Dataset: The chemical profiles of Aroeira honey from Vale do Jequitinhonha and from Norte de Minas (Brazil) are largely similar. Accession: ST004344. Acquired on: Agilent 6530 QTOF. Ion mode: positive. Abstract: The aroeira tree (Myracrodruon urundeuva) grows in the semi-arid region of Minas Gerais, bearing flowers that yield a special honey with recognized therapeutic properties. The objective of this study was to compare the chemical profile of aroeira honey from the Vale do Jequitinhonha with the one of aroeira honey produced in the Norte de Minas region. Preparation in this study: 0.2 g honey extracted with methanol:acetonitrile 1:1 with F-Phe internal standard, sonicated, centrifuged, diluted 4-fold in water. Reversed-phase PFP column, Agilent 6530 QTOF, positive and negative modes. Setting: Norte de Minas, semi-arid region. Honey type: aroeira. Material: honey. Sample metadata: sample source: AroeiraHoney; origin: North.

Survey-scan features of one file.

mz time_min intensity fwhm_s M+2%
455.117 7.62 3.5e3 4 -
265.022 7.62 1.4e3 10 -
202.087 7.63 1.5e3 4 -
265.026 7.63 1.3e3 8 -
217.105 7.63 1.4e3 11 -
311.135 7.63 1.3e3 11 -
152.904 7.64 1.5e3 7 -
329.170 7.64 1.4e3 4 -
448.207 7.65 2.1e3 3 -
451.174 7.65 1.6e3 3 -
499.192 7.66 1.8e3 19 -
449.198 7.66 1.2e3 3 -
105.033 7.66 1.2e3 10 -
291.135 7.67 3.0e3 5 -
133.928 7.67 2.4e3 55 -
398.181 7.67 2.2e3 5 -
208.097 7.68 2.0e3 15 -
352.141 7.68 1.2e3 5 -
334.129 7.69 4.8e3 6 -
196.097 7.69 4.2e3 9 -
302.103 7.69 3.0e3 5 -
402.115 7.69 2.7e3 9 -
295.138 7.69 1.8e3 9 -
365.109 7.69 1.5e3 9 -
141.959 7.69 1.5e3 24 -
165.103 7.69 4.7e3 4 -
162.091 7.69 1.7e3 10 -
152.981 7.69 1.6e3 68 -
315.108 7.69 1.4e3 5 -
342.097 7.69 1.2e3 4 -
546.209 7.69 1.2e3 3 -
432.076 7.69 1.1e3 7 -
475.171 7.70 4.2e3 4 16
150.092 7.70 2.7e3 10 -
368.136 7.70 1.5e3 8 -
389.173 7.70 1.3e3 8 -
109.064 7.70 1.1e3 4 -
367.101 7.71 5.4e3 12 -
529.155 7.71 2.0e3 8 -
315.158 7.71 1.1e3 4 -
389.180 7.72 1.2e3 7 -
123.098 7.72 1.1e3 10 -
396.127 7.73 2.6e3 5 -
135.079 7.73 1.4e3 8 -
236.092 7.74 3.3e3 4 -
153.139 7.74 2.7e3 30 -
236.151 7.74 1.1e3 6 -
105.070 7.74 3.6e3 6 -
323.132 7.74 2.6e3 10 -
450.178 7.74 2.2e3 14 -
239.150 7.74 1.6e3 7 -
275.105 7.74 1.3e3 5 -
162.055 7.75 5.1e3 4 -
431.183 7.75 2.0e3 5 -
365.101 7.75 1.7e3 3 -
382.146 7.75 1.6e3 11 -
432.180 7.75 1.3e3 8 -
154.975 7.75 1.1e3 5 -
182.083 7.76 1.5e3 7 -
293.066 7.76 1.1e3 5 -
266.140 7.77 2.6e3 7 -
146.062 7.77 1.8e3 3 -
366.156 7.77 1.6e3 6 -
320.186 7.77 1.1e3 8 -
236.148 7.79 1.2e3 9 -
313.148 7.79 1.2e3 7 -
146.060 7.79 2.8e3 2 -
367.149 7.79 2.6e3 5 -
262.134 7.79 2.0e3 13 -
219.063 7.79 1.9e3 2 -
201.103 7.80 1.2e3 6 -
247.108 7.81 4.1e3 5 -
277.093 7.81 1.7e3 4 -
276.088 7.81 1.7e3 3 -
264.123 7.81 1.6e3 3 -
126.950 7.81 1.1e3 19 -
403.151 7.82 3.1e3 4 -
275.111 7.82 2.2e3 11 -
427.208 7.83 2.1e3 6 -
234.113 7.83 1.1e3 11 -
475.172 7.85 3.6e3 7 -
431.182 7.85 2.8e3 5 -
194.117 7.85 1.1e3 10 -
240.066 7.85 1.1e3 4 -
257.093 7.85 1.6e3 3 -
546.208 7.85 1.3e3 16 -
143.034 7.85 1.2e3 23 -
303.170 7.86 3.3e3 3 -
130.067 7.86 1.3e3 12 -
304.176 7.86 1.2e3 3 -
242.944 7.87 5.2e3 455 -
279.159 7.87 2.0e3 16 -
429.169 7.88 2.2e3 6 -
297.239 7.88 2.1e3 4 -
245.079 7.88 1.5e3 4 -
351.080 7.88 1.3e3 25 -
123.080 7.88 1.3e3 2 -
238.109 7.88 1.2e3 14 -
241.944 7.89 2.3e3 23 -
315.159 7.89 2.2e3 7 -
329.173 7.89 2.0e3 7 -
472.182 7.89 1.9e3 7 -
319.130 7.90 5.0e3 15 -
273.181 7.90 1.1e3 7 -
454.173 7.90 1.1e3 9 -
136.931 7.90 4.9e3 133 -
121.029 7.90 3.1e3 8 -
297.242 7.90 2.4e3 5 -
376.103 7.90 1.2e3 4 -
146.061 7.91 2.5e3 6 -
289.091 7.91 1.5e3 10 -
308.113 7.91 1.2e3 11 -
127.039 7.92 4.5e3 20 -
450.185 7.93 1.5e3 10 -
128.144 7.94 1.3e3 14 -
176.070 7.95 1.3e3 5 -
244.100 7.95 1.2e3 5 -
118.065 7.96 5.4e3 4 -
371.168 7.96 3.4e3 3 -
387.163 7.96 2.7e3 5 -
231.121 7.96 2.5e3 16 -
245.094 7.96 1.5e3 6 -
324.145 7.96 1.4e3 13 -
382.147 7.96 1.2e3 5 -
126.951 7.96 1.1e3 22 -
265.022 7.96 1.1e3 7 -
105.070 7.96 5.0e3 5 -
119.073 7.96 2.8e3 4 -
331.130 7.96 1.3e3 9 -
499.194 7.96 1.3e3 11 -
320.131 7.96 1.3e3 11 -
151.076 7.97 4.8e3 4 -
118.042 7.97 2.6e3 4 -
240.062 7.97 2.3e3 4 -
103.054 7.97 2.2e3 4 -
421.162 7.97 2.1e3 4 -
123.081 7.97 1.9e3 5 -
108.057 7.97 1.8e3 4 -
229.098 7.97 1.7e3 6 -
501.160 7.97 1.6e3 3 -
236.129 7.97 1.6e3 3 -
234.045 7.97 1.5e3 4 -
265.025 7.97 1.5e3 34 -
360.111 7.97 1.3e3 6 -
351.084 7.97 1.2e3 4 -
338.142 7.98 1.6e3 12 -
107.049 7.98 1.5e3 9 -
144.080 7.98 1.4e3 7 -
152.904 7.98 1.4e3 10 -
391.210 7.98 1.2e3 9 -
333.145 7.98 1.1e3 6 -
119.050 7.98 1.1e3 4 -
296.150 7.99 2.1e3 13 -
305.150 7.99 2.0e3 6 -
133.928 7.99 2.0e3 45 -
297.239 7.99 1.2e3 3 -
323.160 8.00 2.7e3 4 -
485.131 8.00 1.2e3 6 -
240.943 8.01 2.7e3 130 -
217.107 8.01 1.1e3 14 -
287.111 8.01 2.3e3 7 -
314.160 8.01 1.8e3 13 -
371.163 8.01 1.6e3 6 -
223.064 8.01 1.2e3 11 -
235.063 8.01 1.1e3 4 -
254.094 8.02 3.2e3 4 -
393.298 8.02 2.0e3 43 -
441.300 8.02 1.2e3 10 -
279.161 8.03 1.6e3 11 -
228.101 8.04 1.4e3 4 -
170.997 8.04 1.2e3 38 -
114.092 8.05 3.0e3 28 -
297.242 8.05 2.2e3 7 -
309.097 8.05 2.1e3 6 -
447.176 8.05 2.0e3 6 -
246.112 8.05 1.5e3 8 -
330.190 8.05 1.3e3 6 -
448.176 8.06 1.6e3 3 -
244.096 8.06 1.3e3 9 -
320.135 8.06 1.2e3 7 -
123.045 8.06 1.9e3 4 -
191.002 8.06 1.7e3 7 -
305.100 8.06 1.5e3 4 -
360.107 8.06 1.2e3 11 -
481.183 8.06 1.1e3 7 -
208.098 8.07 3.0e3 4 -
192.102 8.07 1.7e3 6 -
305.103 8.07 1.5e3 4 -
218.997 8.07 1.5e3 4 -
105.034 8.07 1.4e3 8 -
441.802 8.07 1.1e3 13 -
310.129 8.08 2.2e3 20 -
113.964 8.08 2.1e3 49 -
315.159 8.08 1.5e3 13 -
178.087 8.09 1.5e3 8 -
122.969 8.09 1.4e3 13 -
303.142 8.09 1.1e3 5 -
323.110 8.10 1.6e3 6 -
132.080 8.10 1.4e3 3 -
140.956 8.10 1.2e3 9 -
